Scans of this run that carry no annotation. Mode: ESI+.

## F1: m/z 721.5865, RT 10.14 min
strong (>30%): 721.5757 397.2761
medium (5-30%): 483.2633 471.2346 343.1720 334.0851 100.1125
weak (<5%): 398.2811

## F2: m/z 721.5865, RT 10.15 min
strong (>30%): 721.5803
medium (5-30%): 472.2440
weak (<5%): 703.3612 686.4833 471.2398 460.2776 458.8823 397.2701 235.1338 197.1068

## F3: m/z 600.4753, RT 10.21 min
strong (>30%): 89.0581
medium (5-30%): 560.2735 445.4406 415.2537 327.2054 209.1208 177.1146 175.1117 131.0735 117.0437
weak (<5%): 567.4069 421.2255

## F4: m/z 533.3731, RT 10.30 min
strong (>30%): 488.3549 327.1992 263.1699 143.0135 115.0197

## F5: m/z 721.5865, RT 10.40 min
strong (>30%): 721.5760 397.2728
medium (5-30%): 587.2885
weak (<5%): 471.2423 135.0805

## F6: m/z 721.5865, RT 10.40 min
strong (>30%): 721.5773
medium (5-30%): 298.3462 161.1303
weak (<5%): 471.2395 397.2780

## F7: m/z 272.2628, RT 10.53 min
strong (>30%): 104.0704
medium (5-30%): 170.0840 80.0123

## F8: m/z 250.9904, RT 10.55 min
strong (>30%): 223.9756
medium (5-30%): 149.0962 135.0800
weak (<5%): 233.1868

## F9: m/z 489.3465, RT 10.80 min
strong (>30%): 489.3400
medium (5-30%): 328.2513 195.1011
weak (<5%): 447.3816 392.3463 203.0929 165.0573 71.0873

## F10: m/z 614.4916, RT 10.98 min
strong (>30%): 553.7844 415.2554 343.1267 184.1038 183.1009 100.1099
medium (5-30%): 597.4513 579.5335 538.3588 313.2646 222.1431
weak (<5%): 555.2510

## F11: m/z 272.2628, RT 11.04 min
strong (>30%): 272.2589 104.0706
medium (5-30%): 231.0666 79.0523

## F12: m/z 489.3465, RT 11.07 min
strong (>30%): 489.3397
medium (5-30%): 328.2585 221.1174 165.0546

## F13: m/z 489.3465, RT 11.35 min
strong (>30%): 489.3405
medium (5-30%): 453.2172 165.0544 100.1100 87.0459 75.0522

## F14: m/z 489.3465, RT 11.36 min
strong (>30%): 441.3260 253.0858 231.0890
medium (5-30%): 453.2225

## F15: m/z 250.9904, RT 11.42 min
strong (>30%): 223.9766 196.9652
medium (5-30%): 250.9912
weak (<5%): 167.1019

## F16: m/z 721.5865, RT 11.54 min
strong (>30%): 721.5792 397.2764
medium (5-30%): 149.0593 128.0781 71.0852
weak (<5%): 680.3213 186.2257 95.0491

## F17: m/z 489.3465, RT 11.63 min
strong (>30%): 489.3398
medium (5-30%): 454.2216 453.2218 255.0641 238.1225 96.0420

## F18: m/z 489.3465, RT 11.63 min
strong (>30%): 489.3430
medium (5-30%): 137.1362 74.0976

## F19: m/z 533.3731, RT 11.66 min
strong (>30%): 533.3653
medium (5-30%): 331.1739 263.1583 89.0069
weak (<5%): 515.4834

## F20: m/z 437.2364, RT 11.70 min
strong (>30%): 437.2309 89.0610
medium (5-30%): 385.3122 251.1705 239.1485 181.0833

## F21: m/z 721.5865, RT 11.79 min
strong (>30%): 721.5818 471.2398 397.2769
medium (5-30%): 627.1888 623.5100 398.2757 117.0918

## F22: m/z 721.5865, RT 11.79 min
strong (>30%): 721.5792
medium (5-30%): 397.2738 259.1653
weak (<5%): 472.2372 471.2294 100.1097 89.0611

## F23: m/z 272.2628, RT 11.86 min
strong (>30%): 71.0861
medium (5-30%): 104.0713

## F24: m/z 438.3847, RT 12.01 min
strong (>30%): 239.1489 133.0858
medium (5-30%): 361.1351 269.1346 60.0807

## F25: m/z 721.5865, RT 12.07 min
strong (>30%): 721.5767 397.2739 60.0636
medium (5-30%): 494.2586 471.2253 399.2374 294.9500 241.1526

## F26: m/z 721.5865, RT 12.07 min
strong (>30%): 721.5759
medium (5-30%): 398.7380 397.2750 100.1122
weak (<5%): 627.1990 499.9301 471.2255 120.9959

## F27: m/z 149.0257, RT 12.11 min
strong (>30%): 93.0342 65.0396
medium (5-30%): 149.0267
weak (<5%): 107.0501

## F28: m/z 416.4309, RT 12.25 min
strong (>30%): 416.4257
medium (5-30%): 357.1627 320.2820 175.1158 89.0576
weak (<5%): 308.1708

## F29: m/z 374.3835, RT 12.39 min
strong (>30%): 374.3802
medium (5-30%): 282.3174 235.1361 91.0542
weak (<5%): 267.1362 240.2353

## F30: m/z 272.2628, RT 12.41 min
strong (>30%): 125.0447 104.0696 71.0853
medium (5-30%): 230.0903

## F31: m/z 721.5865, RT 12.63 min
strong (>30%): 721.5764 397.2714
medium (5-30%): 663.6024 607.3937 323.1874 60.0645
weak (<5%): 472.2360 471.2307 95.0838

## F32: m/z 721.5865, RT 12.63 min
strong (>30%): 686.5375 447.2588 397.2727 100.1105
medium (5-30%): 314.2714

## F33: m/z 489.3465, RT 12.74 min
strong (>30%): 489.3411
medium (5-30%): 454.2281 267.1175 201.1276 165.0538 100.1105
weak (<5%): 471.2594 453.2228 195.1001 120.0828

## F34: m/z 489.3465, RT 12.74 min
strong (>30%): 489.3404
medium (5-30%): 453.2299
weak (<5%): 473.4007 427.0938 298.3405

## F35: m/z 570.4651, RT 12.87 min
strong (>30%): 177.1108 89.0608
medium (5-30%): 371.2300 227.1983 221.1384 183.1729 183.0998 157.0850 133.0871 131.0683
weak (<5%): 135.0767 101.0598

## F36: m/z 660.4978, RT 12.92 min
strong (>30%): 660.4891 643.4559 89.0608 73.0665
medium (5-30%): 551.4424 432.8420 273.2424 239.1488 141.1584 133.0860 97.9838

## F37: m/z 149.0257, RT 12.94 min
strong (>30%): 149.0232 93.0330
medium (5-30%): 77.0376 65.0390
weak (<5%): 107.0556

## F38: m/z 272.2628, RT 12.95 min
strong (>30%): 254.0429 104.0691 88.0761

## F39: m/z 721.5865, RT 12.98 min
strong (>30%): 397.2754
medium (5-30%): 587.2918 398.2753 183.0998

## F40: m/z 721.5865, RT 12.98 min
strong (>30%): 664.4575 607.3882 493.2458 398.2704 351.1134

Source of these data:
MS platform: 6560 Q-TOF LC/MS
Study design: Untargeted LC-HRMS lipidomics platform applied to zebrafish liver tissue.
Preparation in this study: Lipid extraction of zebrafish liver; LC-MS/MS on an Agilent 6560 ion mobility Q-TOF, MS2 acquisition of pooled QC samples.
Sample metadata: run type: pooled QC
Project: Lipidomics of zebrafish liver tissues
Tags: lipidomics
